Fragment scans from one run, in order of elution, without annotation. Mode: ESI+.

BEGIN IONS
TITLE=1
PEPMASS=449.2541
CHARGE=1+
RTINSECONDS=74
58.0660 100
59.0698 4
160.0768 3
203.1210 8
205.1336 12
274.1913 7
289.1373 4
317.1285 10
362.1858 13
363.1906 3
404.2048 4
END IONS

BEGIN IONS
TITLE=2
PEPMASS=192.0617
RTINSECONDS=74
59.0500 6
82.0145 5
86.9942 8
100.0248 14
105.0037 7
110.0091 13
118.0351 4
128.0194 100
129.0204 17
130.0169 12
146.0298 24
151.0361 5
159.1169 5
166.9813 4
END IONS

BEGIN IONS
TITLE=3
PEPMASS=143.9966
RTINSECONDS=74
59.0613 3
62.9299 15
79.0186 8
84.9603 15
88.0237 7
102.9707 3
103.9560 6
120.0238 6
121.9664 100
END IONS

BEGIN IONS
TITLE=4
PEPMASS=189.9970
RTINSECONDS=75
82.0153 5
86.9943 5
100.0248 13
105.0037 5
110.0091 14
124.9599 7
128.0194 100
131.0857 10
146.0298 22
149.0232 6
151.0367 5
159.1168 23
164.9832 22
166.9813 27
END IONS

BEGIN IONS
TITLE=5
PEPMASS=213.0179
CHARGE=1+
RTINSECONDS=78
84.9604 100
88.0763 25
88.9532 69
102.9718 19
106.9645 5
125.9875 10
129.9803 4
143.9970 26
147.9900 21
187.1723 3
187.8314 4
195.1235 3
END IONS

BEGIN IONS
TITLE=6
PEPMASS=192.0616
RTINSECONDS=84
59.0500 5
82.0144 5
86.9942 7
100.0247 15
105.0048 7
110.0102 12
118.0351 5
128.0193 100
129.0221 16
130.0184 13
146.0298 22
147.0331 5
151.0358 5
166.9814 4
END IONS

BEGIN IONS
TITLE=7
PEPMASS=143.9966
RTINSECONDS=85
59.0613 2
62.9299 15
79.0185 7
84.9603 16
88.0237 9
102.9708 4
103.9571 7
120.0237 6
121.9664 100
END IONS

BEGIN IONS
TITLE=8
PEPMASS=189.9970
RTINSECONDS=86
82.0152 4
86.9943 6
100.0247 12
105.0036 6
110.0102 13
122.9614 5
124.9596 8
128.0193 100
131.0854 10
146.0297 20
149.0236 5
159.1167 22
164.9832 17
166.9812 27
END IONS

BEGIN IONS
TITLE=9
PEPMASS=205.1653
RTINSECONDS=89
58.0660 100
59.0694 3
160.0757 40
161.0792 5
END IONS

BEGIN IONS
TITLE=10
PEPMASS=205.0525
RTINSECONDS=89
58.0659 100
59.0692 4
160.0756 41
161.0791 6
END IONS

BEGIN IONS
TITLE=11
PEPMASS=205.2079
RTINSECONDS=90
58.0660 100
59.0694 3
160.0757 40
161.0790 5
END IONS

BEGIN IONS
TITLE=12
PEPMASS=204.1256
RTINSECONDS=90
58.0660 100
59.0693 2
160.0756 39
161.0790 3
END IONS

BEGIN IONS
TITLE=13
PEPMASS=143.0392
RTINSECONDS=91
56.9661 3
59.0618 6
60.0457 2
62.9305 12
70.0141 4
79.0194 20
84.9613 39
88.0248 18
100.1136 3
102.9720 9
103.9574 7
120.0254 13
120.9824 2
121.9680 100
END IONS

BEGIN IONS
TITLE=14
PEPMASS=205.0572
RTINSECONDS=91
58.0660 100
59.0694 3
160.0756 42
161.0790 4
END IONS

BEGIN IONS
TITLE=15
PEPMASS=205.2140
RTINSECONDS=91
58.0659 100
59.0693 5
160.0756 42
161.0790 5
END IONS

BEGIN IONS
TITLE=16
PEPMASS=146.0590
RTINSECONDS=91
62.9298 19
64.9280 10
84.9603 9
103.9570 6
105.9554 5
121.9663 100
122.9710 3
123.9645 71
128.0209 2
146.0601 4
END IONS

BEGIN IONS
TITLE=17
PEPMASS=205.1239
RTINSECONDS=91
58.0660 100
59.0693 4
160.0756 41
161.0792 5
END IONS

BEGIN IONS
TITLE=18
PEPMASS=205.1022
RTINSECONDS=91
58.0660 100
59.0693 4
160.0757 40
161.0791 5
END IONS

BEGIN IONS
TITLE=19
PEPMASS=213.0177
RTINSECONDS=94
84.9603 100
88.0763 29
88.9531 65
95.0509 4
95.0869 3
102.9716 13
106.9644 11
125.9798 4
125.9878 19
129.9802 7
143.9966 31
147.9914 17
162.0091 3
169.9676 3
END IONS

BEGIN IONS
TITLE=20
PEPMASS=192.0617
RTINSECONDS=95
59.0500 6
82.0145 5
86.9943 7
100.0249 14
105.0036 7
110.0104 13
118.0353 5
128.0195 100
129.0223 16
130.0185 10
146.0299 21
151.0367 4
159.1172 4
166.9816 5
END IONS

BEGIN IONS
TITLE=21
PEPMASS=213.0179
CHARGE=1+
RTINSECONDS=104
56.0791 3
84.9604 100
88.0763 20
88.9533 69
95.0867 4
102.9719 13
106.9640 9
125.9879 13
135.1178 5
143.9968 35
147.9918 18
172.9771 3
END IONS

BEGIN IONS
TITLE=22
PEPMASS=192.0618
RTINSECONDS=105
59.0500 5
82.0144 5
86.9943 7
100.0248 15
105.0037 6
110.0090 12
118.0353 5
128.0194 100
129.0205 16
130.0169 13
146.0298 24
151.0365 4
159.1172 5
166.9816 4
END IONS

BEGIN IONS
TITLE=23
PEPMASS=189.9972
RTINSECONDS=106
82.0152 5
86.9943 7
100.0248 13
105.0037 5
110.0103 14
122.9616 5
124.9600 5
128.0193 100
131.0873 8
146.0298 24
151.0361 5
159.1169 20
164.9833 19
166.9814 27
END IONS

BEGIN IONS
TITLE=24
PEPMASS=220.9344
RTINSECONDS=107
87.0455 7
90.9781 12
157.9755 2
160.0757 100
161.0791 11
END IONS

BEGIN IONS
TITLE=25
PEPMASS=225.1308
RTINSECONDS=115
58.0660 70
72.9386 6
84.9613 27
90.9773 100
92.1150 6
113.9640 64
131.9760 18
141.9587 36
143.9986 14
158.9657 6
159.9692 50
162.0085 7
166.0433 7
172.0777 7
END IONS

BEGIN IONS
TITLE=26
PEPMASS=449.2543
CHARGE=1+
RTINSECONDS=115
53.9332 4
58.0660 100
150.0585 5
154.9439 6
317.1336 20
326.7600 6
END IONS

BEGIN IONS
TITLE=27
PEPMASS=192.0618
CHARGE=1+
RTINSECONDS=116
59.0499 6
68.9835 5
82.0144 9
86.9941 10
100.0248 22
105.0037 11
110.0102 11
118.0351 7
128.0193 100
129.0221 14
130.0168 11
146.0298 23
159.1167 5
166.9815 4
END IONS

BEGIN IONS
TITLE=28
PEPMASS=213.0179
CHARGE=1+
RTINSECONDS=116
57.0712 2
84.9603 100
88.0772 22
88.9541 53
89.0611 5
102.9719 14
106.9644 6
120.9816 3
125.9878 14
143.9969 30
147.9917 13
162.0087 5
188.2135 3
END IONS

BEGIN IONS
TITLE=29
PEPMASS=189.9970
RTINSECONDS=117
82.0152 5
86.9943 6
100.0247 13
105.0048 6
110.0089 12
122.9630 4
124.9612 4
128.0193 100
131.0858 8
146.0297 20
149.0232 5
159.1167 16
164.9855 17
166.9813 28
END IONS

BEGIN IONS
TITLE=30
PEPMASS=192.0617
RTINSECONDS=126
59.0499 5
82.0144 5
86.9943 5
100.0248 15
105.0048 8
110.0103 12
118.0351 4
128.0193 100
129.0221 16
130.0167 11
146.0298 24
151.0363 4
159.1168 4
166.9837 4
END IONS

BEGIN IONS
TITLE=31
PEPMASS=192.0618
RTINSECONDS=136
59.0500 6
82.0145 5
86.9943 7
100.0248 16
105.0037 7
110.0091 13
118.0354 5
128.0194 100
129.0221 16
130.0184 12
146.0298 22
147.0331 4
151.0354 4
166.9813 5
END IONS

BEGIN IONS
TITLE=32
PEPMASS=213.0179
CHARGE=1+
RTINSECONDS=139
81.0713 3
83.0870 4
84.9603 100
88.0764 23
88.9532 69
95.0498 4
101.0064 3
102.9717 13
106.9642 6
125.9881 15
141.0021 3
143.9967 29
147.9919 15
211.1384 3
END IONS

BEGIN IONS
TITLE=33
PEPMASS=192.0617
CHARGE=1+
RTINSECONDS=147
59.0501 5
68.9836 5
82.0144 9
86.9943 11
100.0248 23
105.0036 12
110.0091 13
118.0353 7
128.0193 100
129.0222 17
130.0185 13
146.0297 20
147.0312 4
151.0361 5
END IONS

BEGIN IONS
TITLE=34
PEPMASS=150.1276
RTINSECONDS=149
68.9835 7
73.0661 4
82.0146 10
86.9933 14
89.0603 37
100.0247 42
105.0037 20
110.0103 9
118.0351 11
128.0193 100
129.0221 11
134.0600 9
146.0298 25
150.1277 45
END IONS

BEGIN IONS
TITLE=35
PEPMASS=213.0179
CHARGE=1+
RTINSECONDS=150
81.0716 3
83.0865 3
84.9604 100
88.0764 41
88.9532 73
95.0866 3
102.9718 17
106.9648 17
121.1018 3
125.9877 16
129.9801 5
143.9967 23
147.9915 16
END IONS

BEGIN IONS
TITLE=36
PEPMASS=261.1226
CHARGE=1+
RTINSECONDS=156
58.0660 92
90.9771 100
146.0614 7
193.0239 7
219.1162 35
END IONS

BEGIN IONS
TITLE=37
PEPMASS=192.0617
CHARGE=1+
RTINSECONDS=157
59.0505 6
68.9836 5
82.0144 8
86.9942 11
100.0248 21
105.0048 11
110.0103 11
118.0366 8
128.0193 100
129.0221 17
130.0184 12
146.0297 24
151.0359 5
166.9812 4
END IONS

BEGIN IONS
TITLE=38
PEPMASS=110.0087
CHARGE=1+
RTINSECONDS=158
67.0554 41
81.0710 30
108.0822 100
END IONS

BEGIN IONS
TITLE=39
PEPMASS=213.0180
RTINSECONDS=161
59.0360 3
83.0865 3
84.9603 100
88.0762 25
88.9532 91
102.9719 17
106.9647 15
109.1025 4
125.9880 21
129.9805 7
143.9970 43
147.9809 3
147.9916 17
END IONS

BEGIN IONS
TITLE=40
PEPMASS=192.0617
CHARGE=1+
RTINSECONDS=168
59.0499 6
82.0152 8
86.9942 10
100.0248 19
101.0269 4
105.0037 10
110.0103 11
118.0350 7
128.0193 100
129.0221 15
130.0168 12
146.0297 21
151.0358 4
166.9815 5
END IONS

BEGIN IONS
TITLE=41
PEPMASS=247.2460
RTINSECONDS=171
58.0659 100
59.0693 4
160.0755 30
161.0791 3
202.0861 20
203.0898 4
END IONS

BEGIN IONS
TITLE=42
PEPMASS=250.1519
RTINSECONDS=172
58.0660 100
59.0693 29
160.0756 14
161.0791 26
162.0820 4
202.0862 4
203.0895 20
204.0921 4
248.1472 39
END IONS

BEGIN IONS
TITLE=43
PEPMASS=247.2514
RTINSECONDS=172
58.0660 100
59.0694 4
160.0757 30
161.0791 3
202.0863 21
203.0902 3
END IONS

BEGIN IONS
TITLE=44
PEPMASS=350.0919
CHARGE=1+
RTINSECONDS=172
160.0757 5
202.1129 8
203.1178 100
204.1210 10
245.1283 57
246.1316 8
266.0518 8
267.0550 33
269.0532 13
285.0658 20
287.0634 5
309.0656 83
310.0690 15
311.0639 32
END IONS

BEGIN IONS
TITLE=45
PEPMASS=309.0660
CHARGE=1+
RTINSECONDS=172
160.0773 6
202.1120 6
203.1177 100
204.1227 11
227.0957 5
227.1190 47
245.1282 54
267.0554 25
268.0605 3
269.0561 6
269.1259 83
270.1317 5
285.0713 14
309.0665 47
END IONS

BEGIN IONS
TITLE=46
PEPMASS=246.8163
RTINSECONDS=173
58.0659 100
59.0693 4
160.0755 30
161.0795 4
202.0860 23
203.0894 3
END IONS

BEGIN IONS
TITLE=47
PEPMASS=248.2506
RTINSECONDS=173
58.0660 100
59.0697 4
92.1175 3
160.0756 34
161.0792 5
202.0861 24
203.0925 4
END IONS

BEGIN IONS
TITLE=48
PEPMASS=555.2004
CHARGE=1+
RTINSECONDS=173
90.9779 5
107.9160 4
203.1207 58
204.1237 7
245.1289 32
246.1342 4
267.0556 33
268.0633 4
269.0566 7
285.0708 17
309.0653 100
310.0740 21
311.0645 34
424.6831 4
END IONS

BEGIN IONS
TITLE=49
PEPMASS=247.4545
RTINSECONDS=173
58.0660 100
59.0693 3
160.0756 29
161.0795 4
202.0862 20
203.0897 4
END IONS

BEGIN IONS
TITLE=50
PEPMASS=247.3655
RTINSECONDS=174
58.0660 100
59.0693 4
160.0756 30
161.0790 4
202.0861 21
203.0892 3
END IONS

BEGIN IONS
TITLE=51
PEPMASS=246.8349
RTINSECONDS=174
58.0660 100
59.0693 4
160.0756 31
161.0793 3
202.0861 20
203.0898 2
END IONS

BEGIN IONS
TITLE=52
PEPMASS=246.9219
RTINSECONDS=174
58.0659 100
59.0693 3
160.0755 30
161.0789 3
202.0860 24
203.0894 3
END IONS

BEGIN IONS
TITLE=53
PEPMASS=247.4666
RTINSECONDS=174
58.0660 100
59.0693 3
160.0758 32
161.0792 5
202.0862 19
203.0889 3
END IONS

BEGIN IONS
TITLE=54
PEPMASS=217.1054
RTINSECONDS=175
67.8946 6
69.8898 7
92.9507 11
101.0609 8
111.0452 27
155.0723 58
173.0835 58
215.1256 78
217.1055 100
END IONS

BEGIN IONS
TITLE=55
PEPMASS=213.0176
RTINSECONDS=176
84.9603 100
88.0724 3
88.0772 18
88.9531 80
89.0614 3
93.0711 4
102.9716 16
106.9646 12
124.9748 4
125.9879 16
128.8628 3
129.9804 7
143.9969 39
147.9897 24
END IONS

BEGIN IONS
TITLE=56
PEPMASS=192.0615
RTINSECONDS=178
59.0499 7
82.0153 5
86.9942 7
100.0248 15
105.0037 7
110.0089 11
118.0351 5
128.0194 100
129.0222 18
130.0167 10
146.0298 24
147.0330 4
151.0359 5
166.9816 4
END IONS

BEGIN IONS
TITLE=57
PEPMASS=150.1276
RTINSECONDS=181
59.0504 5
68.9834 5
82.0144 12
86.9932 14
89.0602 38
100.0248 43
105.0047 18
110.0090 15
118.0350 18
128.0193 100
129.0221 10
134.0601 8
146.0298 28
150.1277 43
END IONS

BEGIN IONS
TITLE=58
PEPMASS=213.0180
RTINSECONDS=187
50.0806 2
81.9214 3
84.9603 100
88.0771 21
88.9532 78
102.9716 14
106.9645 8
120.9822 5
125.9878 19
129.9805 6
143.9969 43
147.9916 28
162.0093 4
195.1242 5
END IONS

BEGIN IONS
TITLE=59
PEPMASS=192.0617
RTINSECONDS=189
59.0500 5
82.0152 4
86.9943 7
100.0248 15
105.0036 7
110.0103 12
118.0352 5
128.0193 100
129.0221 14
130.0185 13
146.0297 20
147.0329 4
151.0357 5
166.9817 3
END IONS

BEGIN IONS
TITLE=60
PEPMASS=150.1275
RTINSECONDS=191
68.9829 8
73.0661 5
82.0145 11
86.9942 14
89.0602 41
100.0247 43
105.0036 21
110.0103 10
118.0352 16
128.0193 100
129.0221 12
134.0601 8
146.0296 26
150.1276 51
END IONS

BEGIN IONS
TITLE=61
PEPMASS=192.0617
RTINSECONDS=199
59.0499 4
82.0153 5
86.9942 7
100.0248 15
105.0036 7
110.0090 13
118.0352 4
128.0193 100
129.0221 17
130.0184 11
146.0297 24
147.0310 4
151.0360 5
166.9814 5
END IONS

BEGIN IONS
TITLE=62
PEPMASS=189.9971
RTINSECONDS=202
82.0145 4
86.9943 7
100.0248 13
105.0037 6
110.0090 11
118.0366 5
124.9599 6
128.0194 100
131.0872 4
146.0298 21
151.0357 4
159.1167 7
164.9833 15
166.9814 26
END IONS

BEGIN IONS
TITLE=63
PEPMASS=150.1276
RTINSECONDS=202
68.9836 6
82.0144 13
86.9933 16
89.0603 37
100.0247 42
101.0269 5
105.0036 27
110.0104 12
118.0353 18
128.0194 100
129.0205 10
134.0600 10
146.0297 24
150.1277 43
END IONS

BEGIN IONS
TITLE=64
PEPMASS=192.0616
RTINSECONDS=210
59.0500 5
82.0145 6
86.9943 6
100.0248 17
105.0049 8
110.0104 13
118.0352 6
128.0194 100
129.0222 17
130.0185 11
146.0298 24
147.0332 4
151.0355 6
166.9817 4
END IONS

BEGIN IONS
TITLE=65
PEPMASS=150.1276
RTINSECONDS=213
68.9836 4
82.0153 6
86.9934 14
89.0603 39
100.0248 38
105.0037 20
110.0091 11
118.0366 16
123.0154 5
128.0194 100
129.0222 10
134.0603 11
146.0298 25
150.1277 44
END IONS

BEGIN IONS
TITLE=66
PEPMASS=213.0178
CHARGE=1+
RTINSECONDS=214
84.9603 100
88.0770 20
88.9531 71
102.9717 19
106.9648 14
109.1030 3
125.9878 13
129.9804 12
143.9984 26
147.9915 16
159.1388 4
162.0094 5
169.0880 3
189.0542 3
END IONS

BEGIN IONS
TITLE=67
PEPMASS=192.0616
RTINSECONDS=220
59.0500 5
82.0144 4
86.9943 7
100.0248 14
105.0037 8
110.0090 12
118.0352 4
128.0194 100
129.0222 16
130.0185 12
146.0298 20
147.0310 3
151.0358 5
166.9816 3
END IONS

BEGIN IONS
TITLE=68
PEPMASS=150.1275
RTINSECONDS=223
68.9836 6
82.0145 11
86.9934 17
89.0603 42
100.0248 41
105.0037 23
110.0103 10
118.0352 15
123.0157 5
128.0194 100
129.0221 10
134.0602 10
146.0299 25
150.1277 53
END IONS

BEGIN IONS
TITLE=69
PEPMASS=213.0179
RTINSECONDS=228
55.9965 3
84.9603 97
88.0771 21
88.9531 100
102.9716 15
106.9646 14
125.9878 22
127.9992 3
129.9803 8
132.9050 4
141.0013 4
143.9968 30
147.9919 24
END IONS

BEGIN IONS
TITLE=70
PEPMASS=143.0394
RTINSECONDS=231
59.0612 5
62.9298 13
70.0133 2
79.0185 9
84.9602 3
88.0237 10
100.1125 3
103.9571 8
120.0238 5
121.9663 100
END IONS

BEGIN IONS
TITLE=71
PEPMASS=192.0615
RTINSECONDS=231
59.0500 4
82.0144 5
86.9942 7
100.0248 13
105.0037 7
110.0090 11
118.0351 5
128.0193 100
129.0220 15
130.0168 11
146.0298 24
147.0307 4
151.0357 6
166.9814 4
END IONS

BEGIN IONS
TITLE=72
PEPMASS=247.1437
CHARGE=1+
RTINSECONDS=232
58.0660 100
59.0503 3
59.0696 3
84.9612 34
87.1010 3
87.9542 2
90.9778 5
102.9714 4
125.9873 3
143.9986 14
160.0757 32
202.0894 12
244.2591 3
247.1442 30
END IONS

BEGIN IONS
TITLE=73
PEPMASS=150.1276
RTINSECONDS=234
68.9836 5
82.0153 7
86.9943 14
89.0603 41
100.0248 39
105.0037 22
110.0090 10
118.0352 19
123.0154 6
128.0194 100
129.0222 12
134.0602 8
146.0299 25
150.1298 45
END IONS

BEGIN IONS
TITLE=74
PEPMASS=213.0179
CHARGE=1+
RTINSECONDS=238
60.9590 3
84.9603 100
88.0771 26
88.9532 96
102.9716 16
106.9646 19
125.9876 7
132.9046 4
141.0015 5
141.1416 3
143.9969 28
147.9916 23
162.0090 4
172.8913 4
END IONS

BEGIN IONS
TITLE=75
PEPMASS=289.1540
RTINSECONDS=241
58.0660 100
68.0758 6
90.9772 62
92.1156 6
183.0282 5
220.9365 12
267.0619 11
END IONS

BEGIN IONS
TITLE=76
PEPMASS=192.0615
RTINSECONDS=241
59.0499 4
82.0144 4
86.9933 8
100.0248 14
105.0036 7
110.0090 12
118.0365 5
128.0194 100
129.0222 14
130.0168 12
146.0298 23
147.0312 4
151.0355 6
166.9815 4
END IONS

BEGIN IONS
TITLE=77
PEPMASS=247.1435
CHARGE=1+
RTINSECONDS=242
54.0153 3
58.0660 100
84.9603 39
90.9778 5
125.9876 6
126.1550 3
143.9984 20
160.0754 24
161.0821 4
181.2276 4
185.0672 3
202.0889 20
247.1436 29
END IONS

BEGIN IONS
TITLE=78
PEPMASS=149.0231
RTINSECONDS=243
64.9280 23
82.0152 6
86.9941 9
89.0611 16
100.0258 23
105.0048 13
110.0103 9
118.0365 9
123.9644 100
124.9692 6
128.0193 58
146.0317 11
146.9818 4
149.0234 12
END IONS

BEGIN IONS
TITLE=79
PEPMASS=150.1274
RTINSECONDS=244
73.0662 4
82.0144 11
86.9941 13
89.0602 37
100.0247 41
105.0048 23
110.0089 9
118.0350 16
123.0155 5
128.0193 100
129.0206 10
134.0598 8
146.0297 29
150.1277 50
END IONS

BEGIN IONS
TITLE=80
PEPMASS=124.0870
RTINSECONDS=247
56.9660 3
70.0141 1
77.0883 1
79.0186 12
80.0507 2
83.0616 2
84.9612 8
88.0246 16
97.0663 1
100.0254 2
102.9715 2
106.0665 3
122.0965 54
124.0871 100
END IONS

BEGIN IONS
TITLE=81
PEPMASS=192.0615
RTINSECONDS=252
59.0504 4
82.0152 5
86.9942 7
100.0248 16
105.0036 7
110.0103 13
118.0352 5
128.0193 100
129.0221 16
130.0185 12
146.0297 22
147.0331 3
151.0356 6
166.9837 3
END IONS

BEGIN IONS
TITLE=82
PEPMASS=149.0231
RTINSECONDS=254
64.9280 21
82.0152 6
86.9943 7
89.0603 15
100.0248 26
105.0036 15
105.9554 5
110.0104 6
118.0353 9
123.9645 100
124.9695 5
128.0194 61
146.0297 15
149.0235 11
END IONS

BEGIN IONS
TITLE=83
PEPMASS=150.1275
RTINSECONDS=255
68.9835 6
82.0153 11
86.9942 14
89.0602 35
100.0259 43
105.0037 24
110.0090 11
118.0366 17
123.0156 5
128.0193 100
129.0221 11
134.0600 7
146.0298 25
150.1277 54
END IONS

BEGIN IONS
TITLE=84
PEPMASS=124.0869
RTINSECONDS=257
56.9633 1
56.9660 5
79.0185 10
80.0508 1
83.0617 2
84.9612 7
88.0237 13
106.0662 2
122.0966 52
124.0870 100
END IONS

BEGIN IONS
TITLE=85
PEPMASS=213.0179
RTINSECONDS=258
84.9603 99
88.0772 19
88.9531 100
95.0504 4
102.9718 20
106.9648 21
125.9879 24
129.9808 7
132.9045 4
135.1179 4
143.9968 37
147.9916 29
162.0087 5
195.1253 6
END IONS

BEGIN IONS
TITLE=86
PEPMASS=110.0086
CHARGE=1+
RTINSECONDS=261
67.0555 25
70.0663 32
81.0712 18
108.0822 100
END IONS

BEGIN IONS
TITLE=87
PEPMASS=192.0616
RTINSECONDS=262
59.0499 3
82.0152 5
86.9943 6
100.0248 15
105.0036 6
110.0103 12
118.0352 4
128.0193 100
129.0222 16
130.0184 12
146.0297 22
147.0328 4
151.0356 6
166.9813 4
END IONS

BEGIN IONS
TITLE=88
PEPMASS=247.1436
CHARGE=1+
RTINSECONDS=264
58.0660 100
59.0503 4
84.9603 42
90.9778 14
102.9712 6
111.1098 3
125.9873 7
143.9985 16
160.0757 32
161.0803 4
202.0891 17
END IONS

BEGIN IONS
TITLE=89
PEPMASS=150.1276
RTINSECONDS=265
68.9836 7
82.0145 13
86.9943 18
89.0603 38
100.0249 42
101.0268 5
105.0038 22
110.0092 11
118.0352 17
128.0194 100
129.0207 10
134.0620 8
146.0298 23
150.1278 57
END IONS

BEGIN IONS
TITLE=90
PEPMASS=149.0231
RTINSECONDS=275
64.9280 20
82.0151 5
86.9942 9
89.0603 13
100.0249 19
105.0047 10
105.9553 5
118.0349 7
123.9645 100
124.9693 7
128.0193 44
146.0296 10
146.9821 5
149.0232 10
END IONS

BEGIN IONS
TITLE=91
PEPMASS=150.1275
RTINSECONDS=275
68.9835 5
82.0144 10
86.9942 13
89.0602 38
100.0248 33
105.0036 21
110.0092 10
118.0366 18
123.0154 3
128.0194 100
129.0223 10
134.0602 10
146.0297 22
150.1277 60
END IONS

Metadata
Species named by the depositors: Law enforcement seizures, Powder
Material: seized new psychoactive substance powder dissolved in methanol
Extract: methanol
Project: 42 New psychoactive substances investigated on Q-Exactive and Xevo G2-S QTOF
